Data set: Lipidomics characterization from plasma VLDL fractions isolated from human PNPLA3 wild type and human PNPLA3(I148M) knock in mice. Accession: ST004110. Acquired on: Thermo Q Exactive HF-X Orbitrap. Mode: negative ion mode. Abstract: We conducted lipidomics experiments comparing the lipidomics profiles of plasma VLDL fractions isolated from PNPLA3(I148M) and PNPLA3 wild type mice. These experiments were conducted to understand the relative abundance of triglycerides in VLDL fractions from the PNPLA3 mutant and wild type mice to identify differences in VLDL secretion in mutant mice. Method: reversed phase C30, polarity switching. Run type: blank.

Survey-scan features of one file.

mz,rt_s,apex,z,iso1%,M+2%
248.830,840,1.3e5,-,-,-
484.955,840,1.0e5,-,-,-
414.985,840,7.9e4,-,-,-
550.945,841,7.1e4,-,-,-
736.580,842,1.1e5,-,-,-
235.933,843,9.0e4,-,-,-
610.842,843,8.3e4,-,-,-
237.076,843,7.5e4,-,-,-
230.042,843,7.2e4,-,-,-
582.909,843,6.7e4,-,-,-
439.889,844,8.9e4,-,-,-
224.899,844,1.5e5,-,-,-
689.585,844,1.4e5,-,-,-
640.810,844,8.7e4,-,-,-
762.603,844,8.3e4,-,-,-
301.525,844,7.0e4,-,-,-
576.884,844,5.9e4,-,-,-
339.905,845,1.1e5,-,-,-
235.919,845,1.0e5,-,-,-
743.595,846,9.8e4,-,-,-
330.112,846,7.4e4,-,-,-
514.922,846,6.0e4,-,-,-
248.776,847,8.8e4,-,-,-
602.854,847,7.2e4,-,-,-
582.882,848,8.6e4,-,-,-
209.154,848,7.8e4,-,-,-
658.820,849,9.2e4,-,-,-
287.099,849,8.2e4,-,-,-
228.906,850,2.0e5,-,-,-
236.930,851,1.8e5,-,-,-
372.127,851,8.5e4,-,-,-
484.955,851,6.9e4,-,-,-
397.369,851,5.9e4,-,-,-
552.942,852,8.6e4,-,-,-
550.945,852,8.5e4,-,-,-
230.042,852,7.2e4,-,-,-
357.117,853,8.0e4,-,-,-
249.220,855,1.3e5,-,-,-
248.932,856,1.4e5,-,-,-
250.160,856,1.2e5,-,-,-
253.145,856,8.8e4,-,-,-
399.960,856,7.2e4,-,-,-
249.214,857,1.7e5,-,-,-
758.943,857,9.4e4,-,-,-
507.208,857,7.2e4,-,-,-
248.832,858,8.6e4,-,-,-
1566.963,858,7.0e4,-,-,-
743.596,859,9.3e4,-,-,-
411.385,859,1.3e5,-,-,-
301.525,859,6.9e4,-,-,-
224.898,860,1.4e5,-,-,-
267.068,860,9.8e4,-,-,-
243.061,860,6.3e4,-,-,-
260.916,861,6.5e4,-,-,-
317.097,862,9.2e4,-,-,-
357.153,862,7.5e4,-,-,-
222.879,862,7.1e4,-,-,-
349.875,862,6.4e4,-,-,-
542.853,863,7.7e4,-,-,-
490.858,863,6.4e4,-,-,-
500.906,863,6.3e4,-,-,-
757.649,864,7.0e4,-,-,-
486.952,864,6.9e4,-,-,-
1365.974,865,1.5e5,-,-,-
794.952,865,1.1e5,-,-,-
581.528,865,1.0e5,-,-,-
649.515,866,1.1e5,-,-,-
1965.932,866,7.9e4,-,-,-
239.060,867,1.9e5,-,-,-
249.964,867,1.7e5,-,-,-
313.079,867,1.1e5,-,-,-
245.989,867,9.1e4,-,-,-
440.420,867,5.9e4,-,-,-
216.118,867,7.5e4,-,-,-
396.892,868,1.5e5,-,-,-
1666.960,868,1.2e5,-,-,-
218.078,868,7.9e4,-,-,-
513.452,868,7.3e4,-,-,-
313.047,868,6.5e4,-,-,-
1110.880,869,1.7e5,1,74,-
224.900,869,1.5e5,-,-,-
482.958,869,9.9e4,-,-,-
1265.982,869,9.9e4,-,-,-
237.931,869,8.1e4,-,-,-
414.125,869,7.4e4,-,-,-
514.922,869,7.4e4,-,-,-
624.860,870,1.1e5,-,-,-
582.910,870,1.0e5,-,-,-
484.955,870,9.7e4,-,-,-
793.631,871,8.2e4,-,-,-
369.103,871,8.1e4,-,-,-
997.871,871,7.9e4,-,-,-
365.885,871,7.2e4,-,-,-
525.491,871,6.9e4,-,-,-
485.420,871,6.7e4,-,-,-
249.964,872,1.6e5,-,-,-
1075.887,872,1.5e5,1,70,-
640.626,872,1.2e5,-,-,-
330.112,872,1.0e5,-,-,-
317.097,872,1.0e5,-,-,-
